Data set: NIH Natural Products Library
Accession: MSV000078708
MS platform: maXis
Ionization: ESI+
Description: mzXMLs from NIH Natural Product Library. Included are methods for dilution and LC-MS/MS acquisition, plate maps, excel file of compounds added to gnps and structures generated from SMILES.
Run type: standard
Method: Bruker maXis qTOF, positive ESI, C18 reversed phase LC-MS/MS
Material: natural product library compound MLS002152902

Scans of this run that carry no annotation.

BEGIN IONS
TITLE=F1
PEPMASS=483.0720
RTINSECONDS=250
117.0632 18
121.0662 100
130.0597 32
131.0682 17
132.0794 24
133.0836 31
135.0050 18
149.0786 19
159.0899 17
166.0854 35
172.9219 21
187.0869 45
188.0890 18
194.0796 20
236.1059 17
241.9460 19
250.1203 32
265.1537 15
266.1530 16
267.7855 20
271.1375 18
278.1065 21
311.1595 23
312.1749 19
318.1615 17
335.8115 18
348.2521 16
481.2752 19
END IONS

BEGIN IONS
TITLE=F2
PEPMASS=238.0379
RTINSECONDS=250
100.0833 21
101.8532 55
101.8693 66
102.0904 55
119.9644 80
128.1045 34
134.8663 93
137.0966 84
171.8609 100
186.1251 57
195.0515 79
197.9782 82
201.0622 96
204.0733 59
223.1418 70
229.0823 54
230.0768 73
END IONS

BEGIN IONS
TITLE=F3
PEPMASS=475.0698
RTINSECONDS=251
162.9798 30
176.9944 39
177.0976 38
195.9281 45
214.9182 28
272.1018 50
276.8996 39
288.0852 29
301.1513 27
303.1078 43
304.1114 31
307.0270 42
313.0546 36
321.1203 39
324.1200 32
331.1091 32
336.8444 40
349.1176 28
349.1271 50
350.9463 28
360.1324 46
361.1421 32
369.2356 30
377.1190 34
380.6658 36
388.1624 100
421.0100 33
473.1536 36
END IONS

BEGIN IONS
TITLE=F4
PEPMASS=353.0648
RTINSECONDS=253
121.0643 94
131.0477 25
148.0728 32
173.0816 17
191.1219 100
198.8922 20
225.8674 18
241.0923 28
313.0899 22
323.0031 5
336.2493 23
END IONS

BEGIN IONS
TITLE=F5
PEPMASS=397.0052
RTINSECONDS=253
116.0984 10
124.0710 100
129.0978 36
136.0800 47
137.0873 38
145.1046 46
156.0201 39
160.0762 56
160.1087 9
163.0331 35
164.8373 10
169.0313 28
175.0458 54
178.0817 45
186.9133 34
194.9320 36
205.9341 47
227.1164 48
236.9967 44
270.8918 46
275.0118 35
277.8775 30
284.7977 37
295.0759 42
320.8819 45
321.1743 27
361.8536 30
367.2534 35
END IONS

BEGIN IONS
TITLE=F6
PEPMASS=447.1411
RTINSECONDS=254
118.9897 35
119.0874 61
125.0905 94
212.8892 65
218.0337 96
243.1423 100
253.0986 59
334.9875 85
358.4087 89
406.9183 39
426.9972 80
445.2720 98
END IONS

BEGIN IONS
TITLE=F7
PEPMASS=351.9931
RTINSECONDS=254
101.9475 43
121.0676 87
140.0744 9
148.0747 100
152.9427 5
161.0644 47
191.1196 85
221.9262 37
226.8913 5
231.8921 31
255.1037 31
259.9070 32
263.9236 47
269.0505 40
308.9899 31
331.9998 52
336.1724 42
338.0073 28
END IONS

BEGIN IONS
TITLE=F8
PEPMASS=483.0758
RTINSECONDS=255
119.0809 24
121.0667 45
130.0675 30
132.0783 100
159.0882 70
175.0798 35
187.0846 23
192.1189 45
219.0783 11
236.1455 44
271.1307 33
307.1489 34
317.9897 36
325.0808 35
332.2102 23
340.8522 58
343.9715 35
377.2252 36
413.2136 36
END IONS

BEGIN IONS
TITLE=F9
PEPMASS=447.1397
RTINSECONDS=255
107.9619 90
133.1038 76
155.1214 48
156.9337 26
217.0768 100
227.1133 67
228.1372 79
244.9612 62
255.1196 67
263.2483 60
265.8932 66
283.2813 59
340.9771 53
347.7692 40
441.5421 62
445.2721 24
END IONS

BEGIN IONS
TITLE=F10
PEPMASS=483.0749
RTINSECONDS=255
121.0650 96
130.0607 41
132.0830 100
133.0763 38
153.0363 38
159.0978 58
187.0765 32
188.0851 50
199.0830 46
236.9168 44
242.9809 35
243.0523 45
251.0605 49
258.8589 29
260.8706 48
279.1495 29
286.3076 33
307.1420 46
337.1584 36
342.2389 40
364.9150 43
368.9983 50
382.9250 32
396.9749 44
399.1788 36
461.1390 36
481.2487 35
END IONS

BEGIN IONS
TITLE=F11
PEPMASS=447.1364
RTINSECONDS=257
99.9082 62
126.1144 9
142.0815 22
164.9293 66
173.0423 66
182.0825 12
184.9620 76
188.9131 95
188.9569 76
229.0792 53
240.8080 71
241.0861 59
242.0915 47
276.1053 28
276.8864 83
295.1852 62
299.8471 9
301.3205 60
305.9747 71
318.1957 66
324.2203 45
331.2034 53
363.2025 48
363.8780 100
387.4093 57
399.0756 22
401.9833 24
445.2849 45
END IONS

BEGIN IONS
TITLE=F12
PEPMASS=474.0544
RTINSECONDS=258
95.1286 26
106.0125 21
133.9617 24
135.0003 26
135.1252 41
183.9186 30
223.0614 24
239.0016 28
239.0556 100
241.0706 27
249.0840 30
251.0574 28
257.0817 29
258.0591 21
267.1214 20
269.0767 26
273.9105 31
278.0998 36
298.9207 27
301.1340 28
314.1860 35
323.1116 67
324.1150 61
325.1133 20
347.1498 28
367.0131 24
390.1814 27
391.1516 20
END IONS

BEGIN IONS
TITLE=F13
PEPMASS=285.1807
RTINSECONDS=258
125.0394 46
132.1687 45
146.9068 27
152.0556 46
152.9281 48
152.9551 7
154.0870 53
156.9662 47
174.9061 31
189.1320 5
199.0698 35
200.0796 72
225.0216 43
227.0707 100
228.0799 36
232.0226 41
233.0697 52
249.2757 16
253.9195 22
257.0721 36
END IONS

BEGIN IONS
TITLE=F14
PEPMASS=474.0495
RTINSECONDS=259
113.1494 41
135.0790 16
135.1762 17
211.0898 52
213.0782 40
237.0857 49
239.0595 100
239.1063 18
240.0584 62
242.9160 36
262.2097 72
267.0955 39
279.1330 38
308.0952 41
311.8831 25
323.1084 80
323.8549 18
324.1093 39
346.7940 55
351.3715 6
363.0244 46
390.1467 36
391.2658 9
423.7260 40
430.1578 30
472.2129 49
END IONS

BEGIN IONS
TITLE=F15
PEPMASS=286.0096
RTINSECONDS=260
101.8733 19
128.0645 15
129.0707 11
143.0677 15
153.0698 19
155.0569 21
168.0546 18
168.9537 19
170.0705 37
171.0947 15
173.0816 15
197.0161 18
198.0679 20
199.0797 21
213.0927 16
222.9010 14
226.9875 20
227.0706 100
227.1194 22
228.0720 17
241.0898 17
242.0848 12
247.0654 15
280.8882 20
END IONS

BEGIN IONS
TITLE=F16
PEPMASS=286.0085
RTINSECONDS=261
97.9918 39
99.0286 35
105.0658 29
115.0521 54
128.0638 38
129.0707 36
141.0750 51
148.0016 33
149.9791 33
154.0723 49
155.0843 35
156.0201 16
170.0679 32
171.0895 28
174.8430 17
181.0634 37
199.0689 31
200.0757 44
213.0898 38
226.1487 31
227.0235 28
227.0688 100
227.1344 31
229.0793 31
241.0892 80
242.0853 32
269.0819 45
284.0928 25
END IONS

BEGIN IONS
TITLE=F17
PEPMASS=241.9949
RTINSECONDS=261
119.0180 79
120.9758 48
121.0656 86
126.0228 80
134.9380 62
136.9941 100
194.9459 66
199.9040 48
221.2786 9
229.1881 84
234.9605 61
END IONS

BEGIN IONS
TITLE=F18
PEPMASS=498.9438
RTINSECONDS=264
116.0425 15
121.0654 17
132.0862 19
135.1090 17
140.9969 19
187.0955 15
204.1101 18
222.2327 15
227.0382 17
231.2682 15
233.0665 17
233.7324 15
236.9197 17
239.0753 19
260.1349 14
260.8512 19
261.0524 99
261.1090 100
262.0525 51
262.1124 62
262.8673 14
277.0617 23
279.0620 18
285.0594 19
300.9162 16
407.0989 19
456.3220 16
472.9151 15
END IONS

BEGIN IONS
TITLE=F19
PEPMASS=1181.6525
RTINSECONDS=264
156.1741 34
163.8166 49
218.0690 32
261.0515 100
262.0564 38
282.9330 29
327.1870 38
331.0685 42
412.1825 33
415.1091 34
415.1415 33
416.1326 29
461.8059 38
465.1780 28
465.8436 38
487.4245 46
521.2503 28
535.3304 35
592.0928 37
597.9185 29
607.6768 32
630.5049 33
643.7118 33
748.7028 33
808.0279 34
827.0172 32
943.9981 43
944.9828 54
END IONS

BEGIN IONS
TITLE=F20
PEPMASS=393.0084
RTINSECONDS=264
101.9495 10
103.0315 8
115.0519 13
130.0659 21
131.0734 8
132.0702 10
139.1760 9
141.0206 7
142.0633 12
143.0669 10
146.0925 12
147.0466 12
149.0226 8
157.0459 8
157.0783 11
158.0652 9
159.0707 46
160.0718 14
162.0890 12
164.9241 10
173.0840 13
173.8311 11
174.0930 100
174.1277 7
175.0918 13
185.0783 14
193.0856 12
248.2020 12
END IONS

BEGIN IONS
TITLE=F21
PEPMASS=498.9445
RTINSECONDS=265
96.9954 8
107.9702 8
125.0928 8
139.0117 12
148.9206 9
163.0457 10
175.0297 12
190.9427 9
211.1359 8
221.0771 10
226.1335 10
235.8153 9
238.1131 9
239.0738 10
257.7361 10
259.0479 9
260.9316 12
261.0511 100
261.1118 65
262.0551 23
262.1111 14
267.0453 12
276.1581 9
277.0592 11
279.0626 16
280.0546 10
303.1923 12
387.0684 9
END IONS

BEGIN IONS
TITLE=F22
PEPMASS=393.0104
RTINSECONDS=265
96.0743 4
98.9753 5
115.0501 4
116.0661 6
119.0657 5
130.0667 4
131.0753 14
133.0487 4
134.9496 5
143.0754 10
144.0802 6
145.0527 5
145.0887 6
146.1045 5
147.0756 5
148.0742 4
159.0686 41
160.0700 7
164.1174 6
172.0774 5
174.0912 100
174.1330 5
175.0942 25
203.0987 4
214.0873 6
215.0902 5
260.0579 5
275.9497 4
END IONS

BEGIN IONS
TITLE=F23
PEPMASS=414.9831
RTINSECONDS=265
128.1114 40
145.0263 39
184.0319 30
217.0357 25
227.0716 100
239.0599 30
241.0886 28
258.0334 31
268.0329 34
268.0818 21
269.0778 52
276.0490 38
277.1181 33
278.8868 30
288.1931 21
293.0960 41
305.1500 21
307.6898 42
325.9893 22
326.1343 46
332.9979 13
335.0822 29
344.3961 12
350.9050 29
366.8604 29
391.1120 32
402.1068 26
413.3349 25
END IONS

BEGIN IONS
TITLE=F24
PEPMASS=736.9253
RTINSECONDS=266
245.0515 5
261.0511 100
262.0576 12
263.0564 6
263.0749 5
276.0482 15
278.9466 4
279.0569 11
285.0651 4
312.3259 4
386.0756 11
END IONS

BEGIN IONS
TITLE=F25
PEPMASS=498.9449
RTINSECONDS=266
132.1503 6
147.0829 7
173.8650 6
177.0208 7
208.0284 7
211.9958 7
217.0357 8
224.0225 6
234.9390 6
236.0446 6
237.9258 7
239.0732 14
260.9220 6
260.9831 8
261.0520 100
261.1098 25
261.1568 6
262.0546 30
262.1160 6
267.0475 7
268.0525 7
276.0521 18
277.0585 7
279.0645 6
285.0529 6
345.0947 6
378.0761 6
380.0717 6
END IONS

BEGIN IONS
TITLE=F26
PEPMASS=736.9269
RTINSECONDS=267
261.0528 100
262.0566 17
263.0540 4
276.0521 4
279.0591 11
377.0695 7
386.0768 13
END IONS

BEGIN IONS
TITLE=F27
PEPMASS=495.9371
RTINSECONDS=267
130.1333 20
207.0465 18
207.1095 19
217.0367 27
239.0691 29
258.0375 29
258.1518 16
261.0526 100
261.1058 46
262.0506 21
262.1186 21
267.0558 20
267.2027 16
268.0525 22
268.1111 20
276.0534 80
277.0601 22
279.0797 24
285.0614 33
286.0719 16
314.0448 16
325.0486 16
331.0541 20
358.0321 17
361.0209 16
410.7414 18
416.1195 18
449.1063 18
END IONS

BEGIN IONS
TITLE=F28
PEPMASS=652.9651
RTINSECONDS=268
102.9488 5
179.0576 5
198.0229 6
204.0334 5
213.8690 4
259.2978 5
261.1039 5
261.1471 5
262.1098 5
272.8968 5
285.3520 6
337.0854 4
360.0497 5
368.9066 4
370.8127 6
386.1019 5
392.2425 5
415.1263 100
415.2004 6
416.1284 48
417.1336 11
419.1497 5
428.1949 5
433.1324 9
434.1461 5
443.9082 6
449.1037 5
515.1116 5
END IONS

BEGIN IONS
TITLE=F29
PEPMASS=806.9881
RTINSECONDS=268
160.9584 8
187.1391 7
235.8978 7
237.0639 10
250.1405 8
285.0764 7
300.8922 8
309.0739 7
324.3170 10
344.0880 9
365.1660 7
366.6813 11
392.1873 8
413.1247 7
413.2056 7
414.9673 7
415.1246 100
415.2065 8
416.1246 30
432.6585 9
433.1210 13
434.9965 8
466.9699 9
512.0806 8
513.1485 7
565.0325 9
567.5807 10
746.1076 8
END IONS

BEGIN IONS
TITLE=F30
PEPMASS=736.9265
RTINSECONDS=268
101.9737 9
186.0924 7
191.1243 12
218.1984 11
239.0753 7
241.0675 11
261.0522 100
262.0615 22
272.0295 7
279.0547 7
280.0680 7
321.6629 7
324.0518 7
326.0432 8
347.2276 9
348.8204 7
359.0345 10
364.1285 8
415.1294 25
416.1277 10
417.1311 10
465.0751 8
475.1078 7
499.2629 10
520.1105 8
546.0859 9
550.8494 10
609.2971 9
END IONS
